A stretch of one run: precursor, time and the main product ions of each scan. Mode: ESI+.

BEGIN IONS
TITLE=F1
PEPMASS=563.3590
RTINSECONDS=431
89.0612 38
121.0620 41
123.0397 57
133.0862 49
197.0793 46
209.0796 42
559.9955 36
560.3396 37
561.3932 166
563.3587 999
END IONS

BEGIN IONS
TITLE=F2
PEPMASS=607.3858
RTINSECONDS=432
123.0418 83
133.0841 40
137.0570 64
181.0828 74
255.1230 48
309.1331 41
321.2414 47
604.3771 40
605.4193 95
607.3829 999
END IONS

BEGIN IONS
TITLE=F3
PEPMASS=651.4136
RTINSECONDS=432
89.0618 46
137.0572 77
197.0764 59
253.1401 36
267.1178 38
295.1506 44
351.1772 50
353.1526 39
649.4542 255
651.4097 999
END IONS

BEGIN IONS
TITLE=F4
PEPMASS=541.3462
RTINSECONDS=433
123.0405 34
133.0851 50
137.0573 40
144.0757 37
181.0829 49
209.0778 52
223.0953 37
237.1092 59
311.1490 35
541.3466 999
END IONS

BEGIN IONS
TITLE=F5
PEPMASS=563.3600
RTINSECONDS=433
123.0416 100
125.0597 30
133.0860 55
137.0556 45
209.0798 29
267.1214 50
283.1155 31
321.2381 38
561.3952 171
563.3589 999
END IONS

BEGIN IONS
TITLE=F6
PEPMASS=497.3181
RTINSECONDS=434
109.0652 58
123.0417 85
133.0851 61
179.0679 92
237.1116 93
239.1250 61
321.2378 84
337.1686 64
495.3477 69
497.3180 999
END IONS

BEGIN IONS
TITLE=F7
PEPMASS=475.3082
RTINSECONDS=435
89.0599 58
95.0872 92
123.0419 324
133.0887 55
181.0808 81
197.0783 65
221.1399 69
255.1189 71
473.3429 548
475.3076 999
END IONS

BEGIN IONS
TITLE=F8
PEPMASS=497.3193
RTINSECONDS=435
113.0598 67
123.0428 126
181.0828 112
195.0977 68
237.1129 128
283.1161 68
295.1530 64
325.1652 68
495.3380 100
497.3186 999
END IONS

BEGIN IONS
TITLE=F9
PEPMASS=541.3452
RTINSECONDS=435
123.0425 83
181.0830 106
193.0842 62
223.0954 61
235.1322 40
237.1079 67
267.1227 40
277.1022 50
321.1263 42
541.3434 999
END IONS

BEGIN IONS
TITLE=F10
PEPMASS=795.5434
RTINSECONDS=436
123.0443 16
137.0602 21
175.0273 15
181.0844 19
195.0991 17
197.0809 19
209.0775 19
237.1094 19
253.1030 17
795.5436 999
END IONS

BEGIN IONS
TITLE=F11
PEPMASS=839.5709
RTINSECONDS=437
139.0756 16
195.0998 22
197.0778 18
209.0809 15
255.1161 14
267.1582 16
329.1579 15
453.2168 16
459.2235 20
839.5703 999
END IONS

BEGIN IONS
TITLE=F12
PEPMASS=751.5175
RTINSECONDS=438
123.0417 21
123.0818 10
181.0831 14
193.0854 10
211.0920 11
235.1310 13
311.1409 10
329.1550 12
749.4351 11
751.5179 999
END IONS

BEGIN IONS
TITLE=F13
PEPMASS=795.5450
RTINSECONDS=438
123.0406 28
123.0824 14
137.0574 18
179.0692 11
181.0798 17
195.1005 14
209.0799 15
295.1511 19
329.1586 19
795.5455 999
END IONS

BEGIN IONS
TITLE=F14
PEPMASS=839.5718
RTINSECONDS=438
137.0574 28
163.0712 17
211.0926 21
237.1110 21
271.1201 24
423.2013 18
437.2136 17
459.2188 26
480.2662 17
839.5708 999
END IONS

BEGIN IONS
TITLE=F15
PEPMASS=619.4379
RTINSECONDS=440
331.9525 94
393.9710 181
413.9763 155
415.9734 95
455.9874 181
475.9940 163
477.9877 315
540.0059 714
558.0177 245
619.4406 999
END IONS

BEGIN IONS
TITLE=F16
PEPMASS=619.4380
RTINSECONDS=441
331.9558 91
393.9687 179
413.9809 84
415.9734 122
455.9860 167
475.9938 161
477.9895 382
540.0051 892
558.0162 331
619.4379 999
END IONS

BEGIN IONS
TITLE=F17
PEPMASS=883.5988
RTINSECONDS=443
123.0418 61
137.0584 121
181.0831 64
197.0793 82
237.1117 81
253.1069 80
311.1483 64
367.1733 64
409.1855 60
883.5950 999
END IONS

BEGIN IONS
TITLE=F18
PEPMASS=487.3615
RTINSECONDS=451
123.0412 95
137.0582 83
181.0822 71
195.0983 64
197.0788 71
209.0763 76
252.0929 34
255.1190 35
267.1180 42
487.3600 999
END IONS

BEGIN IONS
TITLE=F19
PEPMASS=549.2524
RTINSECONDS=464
123.0390 127
449.2393 100
478.2320 265
479.2483 98
495.2805 126
521.2594 341
522.2560 129
523.2693 446
524.2718 118
549.2512 999
END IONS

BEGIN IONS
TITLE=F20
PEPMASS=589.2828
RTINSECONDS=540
123.0417 600
195.0991 225
197.0793 410
237.1090 232
255.1190 286
311.1477 261
329.1615 229
587.3010 223
587.4647 291
587.5484 999
END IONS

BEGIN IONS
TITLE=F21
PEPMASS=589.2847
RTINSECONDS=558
123.0409 510
137.0570 306
181.0833 322
195.0995 204
197.0768 249
237.1094 229
255.1205 343
329.1567 198
587.4622 255
587.5500 999
END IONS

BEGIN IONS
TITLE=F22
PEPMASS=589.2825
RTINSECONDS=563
123.0421 734
137.0575 345
181.0851 462
195.0988 335
197.0785 529
255.1219 545
329.1574 636
587.4138 286
587.4611 390
587.5472 999
END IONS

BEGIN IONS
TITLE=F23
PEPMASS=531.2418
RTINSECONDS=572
123.0415 999
137.0569 578
181.0822 289
193.0835 449
195.0988 352
197.0787 379
209.0784 382
251.1244 249
255.1203 591
529.4210 344
END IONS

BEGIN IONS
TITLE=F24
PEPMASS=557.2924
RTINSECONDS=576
123.0417 999
137.0572 245
181.0844 513
193.0845 248
195.0977 281
197.0774 430
209.0793 479
237.1098 491
255.1207 261
295.1498 374
END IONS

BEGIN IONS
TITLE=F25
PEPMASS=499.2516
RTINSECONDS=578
123.0419 999
137.0569 348
181.0824 768
195.0989 467
209.0789 301
223.0935 298
235.1302 337
237.1099 554
255.1192 389
309.1679 265
END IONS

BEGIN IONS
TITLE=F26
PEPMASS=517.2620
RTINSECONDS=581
123.0418 999
137.0570 468
181.0851 457
195.0994 307
197.0793 425
237.1105 559
255.1210 492
271.1124 241
515.2881 231
515.4427 614
END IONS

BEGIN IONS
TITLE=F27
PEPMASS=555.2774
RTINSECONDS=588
123.0419 999
137.0571 420
181.0836 557
195.0979 458
197.0784 411
209.0805 461
237.1105 478
253.1417 321
295.1518 339
555.2735 337
END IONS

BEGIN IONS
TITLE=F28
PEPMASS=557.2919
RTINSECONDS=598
123.0414 999
137.0573 360
181.0837 857
195.0974 318
197.0793 512
223.0932 355
237.1097 631
253.1389 340
255.1209 516
295.1515 388
END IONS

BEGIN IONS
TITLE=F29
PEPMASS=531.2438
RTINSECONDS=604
123.0416 999
137.0571 365
179.0662 267
181.0835 289
195.0978 251
197.0788 605
209.0776 307
211.0937 289
255.1194 464
529.4551 364
END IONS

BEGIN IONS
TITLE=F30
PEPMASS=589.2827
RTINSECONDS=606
123.0416 999
137.0576 537
181.0835 744
197.0790 718
209.0758 419
211.0942 347
237.1073 345
255.1188 470
329.1541 490
587.4989 348
END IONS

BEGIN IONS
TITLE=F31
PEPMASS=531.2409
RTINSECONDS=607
123.0420 999
137.0573 591
181.0838 550
193.0823 350
197.0777 496
237.1095 351
255.1208 707
267.1190 376
529.2618 379
529.4572 420
END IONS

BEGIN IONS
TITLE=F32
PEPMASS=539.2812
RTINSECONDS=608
123.0417 999
137.0555 299
179.0665 280
181.0826 882
193.0831 317
209.0783 371
223.0938 377
237.1083 525
537.2806 368
537.3401 265
END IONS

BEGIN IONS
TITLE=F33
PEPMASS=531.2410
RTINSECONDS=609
123.0413 999
137.0562 556
181.0834 551
193.0838 288
197.0776 649
211.0924 412
237.1102 342
255.1195 621
267.1186 346
271.1147 280
END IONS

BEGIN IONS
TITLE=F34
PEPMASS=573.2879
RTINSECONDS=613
123.0425 999
137.0574 589
181.0839 665
195.1000 600
197.0781 634
237.1109 489
255.1212 425
295.1513 381
311.1444 372
329.1548 350
END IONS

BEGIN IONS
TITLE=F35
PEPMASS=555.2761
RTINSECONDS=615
123.0417 999
137.0582 380
181.0829 800
193.0833 539
195.0986 409
209.0788 444
237.1109 506
253.1043 361
295.1498 512
309.1667 350
END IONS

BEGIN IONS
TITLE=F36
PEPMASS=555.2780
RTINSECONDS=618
123.0419 999
137.0579 285
181.0847 613
193.0838 303
195.0987 340
197.0787 538
209.0786 358
237.1084 452
255.1190 404
295.1508 446
END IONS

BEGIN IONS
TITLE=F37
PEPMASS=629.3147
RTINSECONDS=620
121.0630 546
123.0410 999
137.0562 501
181.0832 689
193.0845 375
197.0797 473
209.0796 385
237.1087 461
255.1228 528
329.1567 862
END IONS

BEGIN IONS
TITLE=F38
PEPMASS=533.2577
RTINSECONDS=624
123.0417 999
137.0565 651
151.0733 242
179.0678 362
181.0833 554
195.0995 250
197.0785 456
211.0946 254
255.1205 651
531.3764 354
END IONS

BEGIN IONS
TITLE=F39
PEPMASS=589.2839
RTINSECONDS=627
123.0415 999
137.0565 507
181.0834 698
195.0989 517
197.0798 434
209.0792 401
237.1096 411
255.1217 446
329.1572 627
587.4789 285
END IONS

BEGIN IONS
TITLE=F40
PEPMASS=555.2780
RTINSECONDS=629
123.0415 999
137.0575 513
177.0893 319
181.0835 931
193.0855 383
195.0986 363
197.0782 563
209.0780 570
237.1093 613
295.1534 465
END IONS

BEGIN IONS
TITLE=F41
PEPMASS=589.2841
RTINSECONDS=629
123.0421 999
137.0574 492
181.0825 530
195.0984 365
197.0762 417
209.0763 518
211.0935 331
237.1097 416
255.1204 531
329.1561 839
END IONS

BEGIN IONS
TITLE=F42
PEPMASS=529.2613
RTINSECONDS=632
123.0418 999
137.0563 438
179.0690 331
181.0839 611
195.0978 484
197.0768 534
209.0783 701
211.0949 344
255.1204 414
267.1180 380
END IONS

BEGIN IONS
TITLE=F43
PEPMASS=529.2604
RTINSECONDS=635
123.0421 999
137.0572 384
181.0827 326
195.0984 277
197.0764 410
209.0786 650
211.0914 299
237.1082 380
255.1213 276
267.1190 332
END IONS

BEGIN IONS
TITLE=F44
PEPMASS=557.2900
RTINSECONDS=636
123.0413 999
137.0570 482
181.0833 684
195.0978 540
197.0773 672
209.0774 387
235.1305 366
237.1098 416
255.1189 406
295.1492 389
END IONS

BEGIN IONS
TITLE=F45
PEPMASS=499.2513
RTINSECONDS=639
123.0423 999
137.0576 440
181.0842 675
197.0780 431
223.0947 400
235.1305 345
237.1094 726
251.1252 326
255.1198 412
295.1538 428
END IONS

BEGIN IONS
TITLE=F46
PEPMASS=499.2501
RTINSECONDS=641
123.0418 979
137.0573 355
179.1048 366
181.0826 999
195.0985 374
209.0786 505
235.1306 357
237.1086 696
255.1213 550
295.1546 406
END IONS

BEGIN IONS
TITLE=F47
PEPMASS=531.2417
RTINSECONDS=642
123.0419 999
137.0583 406
179.0667 280
181.0827 485
195.0982 343
197.0765 692
209.0792 355
211.0926 280
255.1200 509
267.1190 294
END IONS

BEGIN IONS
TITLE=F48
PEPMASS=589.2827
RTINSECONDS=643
123.0417 999
137.0565 644
181.0819 446
183.0633 279
195.0985 303
197.0788 516
209.0783 318
211.0933 324
255.1201 510
329.1556 534
END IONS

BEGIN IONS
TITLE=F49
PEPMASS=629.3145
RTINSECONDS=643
123.0413 791
137.0575 507
181.0831 505
197.0770 438
223.0942 402
237.1081 571
255.1193 513
311.1467 393
313.1620 398
329.1571 999
END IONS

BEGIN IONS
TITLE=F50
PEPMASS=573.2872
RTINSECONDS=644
123.0418 999
137.0580 517
181.0831 719
193.0837 366
195.1007 385
197.0784 548
237.1106 596
255.1196 680
295.1501 463
329.1572 587
END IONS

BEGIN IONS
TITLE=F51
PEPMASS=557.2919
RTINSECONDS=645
123.0415 999
137.0574 412
181.0834 651
195.0991 405
197.0779 405
223.0933 391
235.1290 375
237.1094 651
255.1200 516
557.2902 353
END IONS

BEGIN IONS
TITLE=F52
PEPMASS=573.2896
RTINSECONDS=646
123.0415 999
137.0571 718
181.0825 983
195.0992 625
197.0783 745
211.0930 448
237.1086 682
253.1408 439
255.1221 529
329.1577 489
END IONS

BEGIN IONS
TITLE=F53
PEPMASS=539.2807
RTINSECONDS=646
123.0421 999
181.0819 599
193.0832 445
197.0779 407
209.0780 486
223.0937 457
235.1310 459
237.1096 605
295.1517 692
537.2881 409
END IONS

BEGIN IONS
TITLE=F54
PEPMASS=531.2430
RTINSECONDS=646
123.0415 999
137.0564 595
179.0681 271
181.0833 380
195.1002 346
197.0785 613
209.0785 328
255.1181 629
267.1214 271
529.2618 291
END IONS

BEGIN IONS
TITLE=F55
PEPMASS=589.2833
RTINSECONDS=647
123.0419 999
137.0576 601
181.0834 432
195.0982 490
197.0771 546
209.0786 419
223.0958 404
237.1086 432
255.1193 704
329.1561 435
END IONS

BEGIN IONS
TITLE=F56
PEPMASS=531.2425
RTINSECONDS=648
123.0424 999
137.0569 531
179.0673 287
181.0842 562
193.0840 281
197.0776 663
209.0795 402
211.0927 440
255.1212 580
267.1194 385
END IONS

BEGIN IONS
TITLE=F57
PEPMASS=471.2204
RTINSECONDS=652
123.0423 740
137.0562 404
179.0656 334
181.0850 518
183.0607 338
193.0840 411
197.0797 364
209.0778 999
223.0927 341
255.1201 408
END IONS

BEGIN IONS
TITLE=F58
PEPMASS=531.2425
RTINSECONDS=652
123.0419 999
137.0568 518
179.0697 341
181.0831 678
195.1016 351
197.0774 813
209.0788 488
237.1100 393
255.1192 670
267.1201 359
END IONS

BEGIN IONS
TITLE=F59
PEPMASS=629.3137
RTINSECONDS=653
123.0413 999
137.0575 688
181.0830 710
183.0628 421
197.0794 799
237.1100 649
255.1194 574
311.1451 418
325.1611 452
329.1580 691
END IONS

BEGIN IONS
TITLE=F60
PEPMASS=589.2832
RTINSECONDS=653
123.0413 999
137.0575 499
181.0832 388
193.0838 265
195.0987 421
197.0780 395
237.1119 337
255.1193 402
267.1187 280
329.1579 390
END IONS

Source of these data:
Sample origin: Ceratotherium simum simum
MS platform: maXis
Preparation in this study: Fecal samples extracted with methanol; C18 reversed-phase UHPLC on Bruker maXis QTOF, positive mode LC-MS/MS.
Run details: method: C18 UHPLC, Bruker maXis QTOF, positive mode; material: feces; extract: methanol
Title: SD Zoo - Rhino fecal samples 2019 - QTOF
